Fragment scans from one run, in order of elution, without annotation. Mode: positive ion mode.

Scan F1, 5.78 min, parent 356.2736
100.0768|0.049 101.0741|0.145 117.1034|0.024 143.0820|0.048 151.1160|0.022 159.1105|0.031 198.1859|1.000 199.1892|0.132.

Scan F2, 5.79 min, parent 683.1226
331.0811|1.000 332.0812|0.189 333.0854|0.025 507.1147|0.074 508.1148|0.026.

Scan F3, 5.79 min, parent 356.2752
100.0753|0.080 101.0733|0.099 117.1020|0.027 143.0808|0.109 151.1093|0.042 159.1116|0.026 198.1862|1.000 199.1881|0.139 208.1733|0.023.

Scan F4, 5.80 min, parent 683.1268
331.0808|1.000 332.0874|0.158 507.1118|0.090.

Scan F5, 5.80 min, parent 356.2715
100.0744|0.093 101.0721|0.157 117.1013|0.047 143.0822|0.058 151.1108|0.052 159.1168|0.025 198.1860|1.000 199.1902|0.150 267.2030|0.029.

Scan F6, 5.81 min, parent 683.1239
331.0819|1.000 332.0863|0.158 333.0910|0.025 507.1184|0.071 508.1206|0.029.

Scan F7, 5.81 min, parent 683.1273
331.0815|1.000 332.0839|0.174 333.0860|0.029 507.1183|0.118 508.1225|0.022.

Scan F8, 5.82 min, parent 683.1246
331.0820|1.000 332.0887|0.164 333.0863|0.028 507.1126|0.099 508.1170|0.029.

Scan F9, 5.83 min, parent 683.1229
331.0819|1.000 332.0835|0.143 507.1116|0.084 508.1247|0.026.

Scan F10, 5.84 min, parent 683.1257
331.0824|1.000 332.0847|0.168 333.0911|0.026 507.1128|0.089.

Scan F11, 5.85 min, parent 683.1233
331.0809|1.000 332.0887|0.161 507.1143|0.098 508.1157|0.022.

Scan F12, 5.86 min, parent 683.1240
331.0818|1.000 332.0841|0.162 507.1069|0.083 508.1165|0.027.

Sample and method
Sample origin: Eremophila miniata
MS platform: micrOTOF-Q II
Sample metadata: phylogenetic clade: h10; setting: eremean; material: leaf extract
Data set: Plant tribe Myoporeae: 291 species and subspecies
